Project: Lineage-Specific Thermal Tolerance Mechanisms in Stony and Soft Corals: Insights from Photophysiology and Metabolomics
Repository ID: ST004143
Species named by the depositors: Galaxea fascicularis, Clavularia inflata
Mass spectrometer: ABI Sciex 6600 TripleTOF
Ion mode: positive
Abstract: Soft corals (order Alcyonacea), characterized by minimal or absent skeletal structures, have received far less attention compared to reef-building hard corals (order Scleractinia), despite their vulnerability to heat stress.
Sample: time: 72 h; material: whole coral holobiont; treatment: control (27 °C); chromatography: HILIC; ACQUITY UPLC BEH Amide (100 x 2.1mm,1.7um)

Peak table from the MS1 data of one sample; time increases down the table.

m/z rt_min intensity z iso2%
586.372 1.37 2.6e6 - -
172.087 1.37 2.0e6 - -
126.091 1.37 1.7e6 - -
127.058 1.37 1.7e6 - -
146.071 1.37 1.6e6 - -
110.060 1.37 1.2e6 - -
204.124 1.37 1.1e6 - -
676.233 1.37 1.1e6 - -
187.079 1.38 2.6e6 - -
215.104 1.38 1.9e6 - -
165.090 1.38 1.2e6 - -
976.590 1.39 2.6e6 - -
127.039 1.39 1.2e6 - -
335.222 1.40 1.3e7 - -
299.201 1.40 5.0e6 - -
415.135 1.40 2.1e6 - -
186.103 1.40 2.0e6 - -
207.138 1.40 1.7e6 - -
291.272 1.40 1.4e6 - -
227.129 1.40 1.2e6 - -
190.134 1.40 1.2e6 - -
165.091 1.40 1.1e6 - -
317.211 1.41 1.4e7 1 -
566.400 1.41 7.7e6 2 -
175.098 1.41 4.0e6 - -
568.382 1.41 3.4e6 - -
151.123 1.41 3.2e6 - -
316.321 1.41 1.4e6 - -
737.335 1.41 1.2e6 - -
213.088 1.41 1.1e6 - -
293.113 1.41 1.1e6 - -
974.582 1.42 1.2e7 1 -
972.568 1.42 8.9e6 1 -
88.514 1.42 3.9e6 - -
947.556 1.42 3.5e6 - -
977.523 1.42 2.2e6 1 -
954.559 1.42 1.8e6 - -
557.245 1.42 1.3e6 - -
611.466 1.42 1.2e6 - -
418.181 1.42 1.1e6 - -
336.225 1.44 2.8e6 - -
572.504 1.45 9.6e6 1 -
734.557 1.45 8.6e6 1 -
774.549 1.45 4.0e6 1 -
753.563 1.45 2.7e6 - -
378.166 1.45 2.2e6 - -
761.537 1.45 1.5e6 - -
289.180 1.45 1.4e6 - -
559.393 1.45 1.1e6 - -
948.567 1.46 8.3e6 1 -
946.552 1.46 6.0e6 - -
554.493 1.46 3.9e6 1 -
137.107 1.46 3.3e6 - -
556.382 1.46 3.0e6 - -
979.538 1.46 2.9e6 1 -
953.521 1.46 2.4e6 - -
319.114 1.46 2.3e6 - -
126.066 1.46 1.7e6 - -
152.118 1.46 1.7e6 - -
956.574 1.46 1.6e6 - -
951.508 1.46 1.6e6 - -
656.547 1.46 1.5e6 - -
191.154 1.46 1.3e6 - -
380.280 1.46 1.3e6 - -
236.165 1.46 1.2e6 - -
229.082 1.46 1.1e6 - -
533.371 1.47 2.3e6 - -
207.124 1.47 1.6e6 - -
928.541 1.47 1.6e6 - -
732.541 1.47 1.3e6 - -
534.400 1.47 1.3e6 - -
547.327 1.47 1.2e6 - -
610.455 1.47 1.1e6 - -
395.316 1.48 1.6e7 1 -
720.541 1.48 7.8e6 1 -
558.488 1.48 6.9e6 1 -
175.087 1.48 4.4e6 - -
149.082 1.48 4.3e6 - -
137.082 1.48 3.2e6 - -
120.056 1.48 2.8e6 - -
242.284 1.48 2.7e6 - -
570.488 1.48 2.5e6 - -
200.093 1.48 2.5e6 - -
359.294 1.48 2.4e6 - -
540.478 1.48 2.0e6 - -
226.108 1.48 1.4e6 - -
165.139 1.48 1.1e6 - -
151.087 1.48 1.1e6 - -
403.284 1.49 1.3e7 1 -
98.071 1.49 1.3e7 - -
161.082 1.49 3.9e6 - -
311.237 1.49 3.1e6 - -
587.319 1.49 2.7e6 - -
384.274 1.49 2.6e6 - -
760.533 1.49 2.6e6 - -
738.549 1.49 1.9e6 - -
327.201 1.49 1.8e6 - -
385.274 1.49 1.7e6 - -
519.356 1.49 1.7e6 - -
560.503 1.49 1.6e6 - -
813.298 1.49 1.4e6 - -
329.247 1.49 1.4e6 - -
225.113 1.49 1.3e6 - -
376.321 1.49 1.1e6 - -
375.214 1.50 5.7e6 1 -
582.364 1.50 4.5e6 1 -
370.259 1.50 4.3e6 - -
188.093 1.50 2.3e6 - -
828.271 1.50 2.0e6 - -
185.082 1.50 1.9e6 - -
214.109 1.50 1.9e6 - -
359.258 1.50 1.8e6 - -
195.102 1.50 1.3e6 - -
423.287 1.50 1.2e6 - -
149.096 1.50 1.1e6 - -
527.322 1.50 1.1e6 - -
95.060 1.51 8.7e6 - -
88.625 1.51 3.8e6 - -
135.067 1.51 3.1e6 - -
187.098 1.51 2.9e6 - -
121.076 1.51 2.3e6 - -
119.060 1.51 1.6e6 - -
158.071 1.51 1.6e6 - -
588.414 1.52 6.7e6 2 -
478.329 1.52 6.1e6 1 -
752.559 1.52 5.7e6 - -
344.228 1.52 1.7e6 - -
930.557 1.52 1.6e6 - -
333.326 1.52 1.5e6 - -
911.715 1.52 1.4e6 - -
97.068 1.52 1.3e6 - -
377.269 1.53 3.8e6 - -
133.076 1.53 2.1e6 - -
284.124 1.53 1.3e6 - -
605.570 1.53 1.1e6 - -
414.187 1.53 1.1e6 - -
99.055 1.55 1.5e7 - -
126.077 1.55 8.8e6 - -
406.353 1.55 4.7e6 1 -
138.066 1.55 1.9e6 - -
178.098 1.55 1.4e6 - -
103.050 1.55 1.2e6 - -
491.324 1.55 1.1e6 - -
134.071 1.56 5.0e6 - -
96.956 1.56 2.2e6 - -
176.034 1.56 1.5e6 - -
556.348 1.56 1.4e6 - -
262.238 1.57 4.5e6 - -
635.467 1.57 2.8e6 1 -
775.478 1.57 1.4e6 - -
634.454 1.57 1.3e6 - -
136.062 1.57 1.2e6 - -
111.067 1.58 6.7e6 - -
162.103 1.58 4.5e6 - -
796.584 1.58 4.3e6 - -
122.097 1.58 3.3e6 - -
150.103 1.58 2.9e6 - -
337.274 1.58 1.9e6 - -
166.098 1.58 1.8e6 - -
510.364 1.58 1.8e6 - -
99.092 1.58 1.8e6 - -
107.060 1.58 1.7e6 - -
263.236 1.58 1.6e6 - -
777.492 1.58 1.6e6 - -
184.087 1.58 1.4e6 - -
88.076 1.58 1.3e6 - -
513.305 1.58 1.2e6 - -
89.071 1.58 1.1e6 - -
797.528 1.58 1.1e6 - -
515.319 1.59 3.0e6 - -
178.109 1.59 2.4e6 - -
332.230 1.59 2.3e6 - -
81.070 1.59 1.7e6 - -
187.148 1.59 1.6e6 - -
164.082 1.59 1.6e6 - -
952.596 1.59 1.6e6 - -
361.274 1.59 1.3e6 - -
557.344 1.59 1.3e6 - -
850.668 1.59 1.2e6 - -
759.482 1.59 1.2e6 - -
157.101 1.59 1.1e6 - -
245.226 1.59 1.1e6 - -
313.274 1.60 1.3e7 1 -
846.585 1.60 4.3e6 1 -
87.055 1.60 3.5e6 - -
331.284 1.60 3.0e6 - -
131.086 1.60 1.9e6 - -
216.124 1.60 1.4e6 - -
199.148 1.60 1.3e6 - -
212.093 1.60 1.2e6 - -
554.333 1.60 1.1e6 - -
530.333 1.61 1.4e7 1 9
333.242 1.61 1.2e7 1 -
215.179 1.61 9.4e6 1 -
88.625 1.61 5.1e6 - -
353.270 1.61 4.7e6 1 -
549.247 1.61 4.5e6 1 -
91.054 1.61 4.0e6 - -
138.103 1.61 3.9e6 - -
154.123 1.61 3.4e6 - -
